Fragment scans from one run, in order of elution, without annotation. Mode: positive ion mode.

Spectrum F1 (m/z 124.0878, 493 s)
106.025 2
124.087 100

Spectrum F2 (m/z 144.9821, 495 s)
85.039 22
86.093 21
103.956 5
121.968 21
122.971 19
125.961 11
131.963 19
144.983 100

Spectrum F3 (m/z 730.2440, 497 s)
161.132 35
175.075 14
184.074 77
194.016 32
247.117 18
306.187 27
337.232 13
337.322 32
367.343 19
369.365 17
404.327 16
416.277 21
479.402 15
564.893 17
709.842 35
727.395 16
730.236 100

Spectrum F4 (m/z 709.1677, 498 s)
198.129 3
225.059 5
226.039 5
295.264 7
300.063 4
343.016 4
357.089 3
358.062 4
361.025 3
362.031 5
364.023 8
367.202 3
369.359 5
372.111 6
373.072 3
373.095 4
397.307 5
400.124 6
411.133 5
430.075 4
446.117 6
448.007 5
505.105 5
573.006 5
575.064 4
579.527 5
706.138 3
707.170 100
707.467 3
707.579 4
709.172 46

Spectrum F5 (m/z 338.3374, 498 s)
101.058 100
135.121 27
170.153 85
179.100 13
226.213 98
267.149 95
303.289 32
318.173 82
322.323 91

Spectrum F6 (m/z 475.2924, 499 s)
137.001 21
156.068 5
199.024 16
251.054 59
252.054 21
286.041 16
307.114 81
308.108 12
335.199 19
363.173 100
364.176 16
365.190 20
419.233 56
421.039 6
422.467 5
422.854 13
428.329 12
435.290 12
455.391 17
473.167 9
473.302 11

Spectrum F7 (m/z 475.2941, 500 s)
240.032 11
251.044 43
252.061 16
307.108 37
308.097 12
309.218 10
324.762 15
330.179 11
354.166 12
363.167 36
364.180 8
364.273 4
382.183 12
392.723 8
419.238 100
419.288 17
420.244 31
421.226 13
437.235 9
473.345 13
475.301 38

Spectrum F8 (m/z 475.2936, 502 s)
195.053 15
233.133 23
251.051 88
252.044 17
305.238 22
307.109 80
308.107 14
309.137 19
310.046 20
363.169 94
364.179 18
375.192 17
393.783 12
398.942 12
401.363 27
418.665 9
419.177 11
419.232 100
419.384 4
420.229 28
421.275 14
475.288 45

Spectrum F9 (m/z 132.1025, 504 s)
86.098 48
86.256 4
99.513 16
115.963 12
132.105 100

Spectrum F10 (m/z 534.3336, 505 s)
243.029 10
249.099 9
251.047 50
251.966 8
252.044 7
271.110 12
281.283 7
282.280 24
297.257 3
298.958 10
299.068 5
299.305 7
307.116 27
308.109 21
308.270 4
310.317 10
363.168 74
364.170 14
371.084 9
377.143 5
419.235 35
420.234 7
425.199 9
450.748 6
475.305 100
475.365 8
476.303 37
477.304 5
477.327 8
483.124 6
487.167 6
519.444 8
531.425 9
531.514 8

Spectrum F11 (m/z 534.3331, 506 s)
125.084 6
184.079 9
251.043 29
281.293 4
282.275 39
299.305 8
304.922 4
307.110 41
307.375 4
308.117 5
318.020 5
360.338 4
363.172 58
364.179 16
366.179 7
371.145 4
393.309 4
402.187 6
403.313 4
419.234 38
420.237 5
421.968 4
475.297 100
476.298 22
479.281 5

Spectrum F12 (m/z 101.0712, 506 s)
98.004 19
101.073 100

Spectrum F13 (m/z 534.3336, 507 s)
187.097 4
231.114 7
251.042 34
252.054 3
254.252 3
269.100 4
271.275 7
281.296 30
282.280 82
299.202 6
299.298 9
307.111 38
308.110 5
309.108 4
363.173 100
364.173 17
417.204 4
419.235 24
420.236 3
421.244 12
459.420 5
475.297 90
476.299 20
477.325 5
497.284 7
503.868 5
532.292 5

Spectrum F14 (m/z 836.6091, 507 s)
124.999 9
143.044 7
151.095 6
184.074 100
185.076 5
211.985 7
234.993 6
235.091 5
271.997 4
336.067 4
416.033 3
453.352 4
524.401 5
537.213 4
625.368 7
631.521 4
631.544 4
653.545 5
671.577 5
675.971 5
685.503 4
717.435 4
776.604 13
777.622 3
820.544 5
832.592 5
833.562 5
834.644 4
836.616 68

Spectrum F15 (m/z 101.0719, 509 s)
101.072 100

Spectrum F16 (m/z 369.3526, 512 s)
95.084 10
97.104 9
107.091 11
123.117 11
125.105 8
147.116 7
148.124 5
161.132 15
179.177 10
189.166 10
193.189 11
215.184 7
229.189 12
234.242 9
243.201 7
243.262 3
246.260 2
247.248 6
255.214 7
274.281 9
299.068 5
310.116 4
367.132 9
367.159 10
367.250 8
367.331 9
367.379 9
369.348 100

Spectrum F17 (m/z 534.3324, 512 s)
251.048 10
281.297 18
282.279 100
299.306 18
307.112 7
363.172 6
419.238 7
475.296 14
476.298 3

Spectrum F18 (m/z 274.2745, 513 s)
88.075 100
170.063 73
216.117 73
227.094 98
230.125 82
233.955 77

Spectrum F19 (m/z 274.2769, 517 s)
259.153 16
274.275 100

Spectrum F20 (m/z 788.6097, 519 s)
184.073 100
185.080 6
786.602 9

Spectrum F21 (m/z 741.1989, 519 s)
149.048 13
167.058 16
184.074 14
221.082 13
223.063 8
225.042 8
226.041 28
239.089 19
257.105 10
265.018 7
267.017 8
267.125 7
281.052 12
295.096 7
299.061 100
300.057 27
301.058 16
313.191 9
324.983 7
326.960 21
341.016 20
355.070 21
359.022 35
360.018 13
400.986 7
413.184 7
415.038 27
417.010 7
417.031 7
429.092 44
430.081 26
447.339 8
503.109 62
504.116 19
505.109 21
506.126 8

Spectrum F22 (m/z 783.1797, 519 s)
184.074 25
223.075 3
264.264 4
273.192 6
284.053 3
299.083 7
335.229 3
355.067 4
372.086 4
373.104 4
374.098 5
545.426 3
728.992 4
781.080 4
781.188 100
781.616 3
783.187 41

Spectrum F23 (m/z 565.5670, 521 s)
109.103 4
168.088 6
205.969 4
223.063 4
235.133 6
275.230 3
281.300 13
282.278 48
283.295 9
299.307 12
309.328 4
310.313 34
311.310 8
327.334 16
358.188 4
385.347 2
394.281 6
401.147 5
413.720 4
427.215 3
445.264 3
463.280 3
471.217 4
475.282 3
483.396 2
507.468 4
548.412 3
550.454 4
563.403 3
565.567 100

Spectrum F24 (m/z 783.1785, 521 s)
123.117 5
125.002 5
132.097 6
184.075 100
190.125 6
197.080 6
223.069 5
223.101 4
299.080 6
343.022 7
364.256 6
365.201 4
372.111 7
439.231 7
599.525 6
641.537 5
661.450 5
719.577 5
737.547 3
742.952 5
781.185 19

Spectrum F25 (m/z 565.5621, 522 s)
215.021 6
281.293 12
282.277 88
282.717 4
282.963 4
283.082 4
283.283 18
283.338 3
284.313 9
296.285 10
297.081 8
299.311 11
300.312 8
309.326 40
310.309 84
310.837 3
311.313 25
370.449 5
443.197 5
471.260 5
519.533 5
522.459 8
524.977 8
563.317 5
563.426 8
565.570 100

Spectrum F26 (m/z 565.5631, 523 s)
99.082 6
101.062 5
191.905 6
257.176 5
271.106 3
277.140 5
281.292 14
282.284 71
283.281 19
299.310 11
308.304 5
310.310 80
311.317 10
313.690 2
327.336 19
369.351 4
448.202 5
475.304 4
500.397 4
534.318 4
546.214 3
563.300 2
563.362 6
563.514 3
563.544 4
565.565 100

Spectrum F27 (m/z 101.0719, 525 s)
100.115 11
100.392 2
101.072 100

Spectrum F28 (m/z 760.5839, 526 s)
161.134 8
184.072 100
186.074 6
332.218 5
353.153 4
369.348 5
421.322 9
424.199 5
429.262 5
447.295 5
496.329 4
504.113 5
531.514 5
555.340 9
573.380 5
598.366 3
618.604 5
758.653 5
760.578 78

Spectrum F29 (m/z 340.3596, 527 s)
95.093 5
141.131 17
217.143 14
303.312 9
321.318 17
322.114 14
323.183 11
340.355 100

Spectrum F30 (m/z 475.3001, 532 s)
128.074 16
171.010 10
207.106 14
251.048 65
252.040 14
253.108 8
267.121 4
304.111 3
307.111 60
310.305 4
363.166 100
364.166 12
365.172 10
419.225 60
421.849 6
423.135 6
472.335 9
473.204 10
473.273 11
473.325 6

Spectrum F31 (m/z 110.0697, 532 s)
90.507 16
99.514 37
108.519 45
110.069 100

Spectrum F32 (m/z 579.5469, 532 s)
193.121 16
200.962 10
237.083 14
243.124 10
245.141 24
281.298 27
282.278 100
282.940 8
283.278 18
295.272 21
299.313 19
306.753 12
308.299 20
313.288 19
323.315 38
324.293 93
325.162 9
341.324 20
342.311 4
520.179 13
535.511 7
558.520 13
560.384 13
563.547 21
577.292 11
577.553 13

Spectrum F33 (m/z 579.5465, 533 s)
109.074 9
165.109 11
265.111 13
280.281 8
282.278 42
283.296 10
284.305 6
289.061 4
297.248 11
299.305 16
300.304 10
308.099 9
308.290 7
309.352 6
309.824 4
311.307 10
316.312 9
324.288 62
325.110 10
325.288 5
325.328 11
327.341 7
341.309 11
364.265 8
382.984 14
475.271 8
480.397 9
561.531 7
563.560 32
564.134 3
577.215 12
577.500 10
577.562 6
577.622 8
579.549 100

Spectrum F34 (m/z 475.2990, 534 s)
136.083 17
223.116 11
251.049 35
252.055 24
307.114 36
308.118 13
363.083 16
363.167 100
363.326 3
373.169 11
399.188 12
419.237 43
420.226 13
420.252 20
457.282 10
473.309 15

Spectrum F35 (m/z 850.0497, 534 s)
101.100 32
184.072 42
223.062 30
268.977 13
269.971 17
276.980 34
297.073 24
357.060 16
360.027 12
361.308 38
371.112 18
372.095 30
411.953 23
429.090 15
437.208 21
446.102 27
451.946 17
487.412 19
504.118 24
523.953 18
530.460 25
543.956 27
553.313 25
583.949 18
635.952 23
665.559 18
695.475 14
706.581 15
714.469 14
766.554 25
791.257 14
808.006 100
808.059 55
808.995 28
809.053 12
818.203 22

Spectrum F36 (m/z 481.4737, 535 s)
121.099 7
198.183 8
225.239 24
226.157 5
226.217 66
227.224 12
243.240 24
281.298 14
282.275 100
282.339 8
283.277 17
284.041 4
299.307 19
320.310 10
390.277 10
395.218 6
439.124 7
463.399 6
464.425 6
478.271 6

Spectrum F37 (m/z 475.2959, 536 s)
137.007 27
189.010 40
214.072 23
251.048 100
262.183 22
267.235 17
291.236 10
307.105 49
308.107 21
325.145 30
363.169 62
419.238 31
432.361 18
434.096 4
473.241 27
473.368 29
475.294 67

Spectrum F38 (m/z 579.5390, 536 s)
267.112 15
279.278 13
280.259 15
282.275 34
283.281 18
295.273 24
296.264 40
297.261 22
297.299 7
297.872 5
298.282 8
299.309 11
308.295 28
309.323 12
310.311 73
311.311 15
313.281 6
317.129 17
325.324 7
327.337 13
328.337 17
341.306 16
434.422 21
502.510 12
535.510 7
537.549 10
563.552 15
564.525 5
577.316 13
577.552 15
579.542 100

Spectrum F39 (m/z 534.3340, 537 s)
125.098 5
175.081 9
193.080 11
207.133 8
230.977 10
251.052 18
254.999 8
255.207 4
265.215 11
275.168 7
281.293 17
282.277 100
295.311 5
299.301 31
307.066 12
307.109 17
319.221 4
327.332 5
363.168 47
364.173 13
381.184 7
415.143 6
419.233 12
475.299 42
476.306 9
477.267 4
477.327 3
478.308 10
481.433 6
531.416 4
532.352 7
532.464 5

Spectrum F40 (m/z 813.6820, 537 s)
88.083 5
177.119 6
184.075 100
185.079 9
281.048 7
299.062 4
311.120 7
385.337 4
532.526 4
628.516 5
751.579 4
811.617 4
811.686 6
813.681 30

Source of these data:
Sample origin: Homo sapiens
MS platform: maXis
Preparation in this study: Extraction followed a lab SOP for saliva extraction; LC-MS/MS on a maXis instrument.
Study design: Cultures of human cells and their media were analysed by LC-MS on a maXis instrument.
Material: cell culture
Method: maXis
Data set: Human cell cultures
Tags: cell cultures, media
Repository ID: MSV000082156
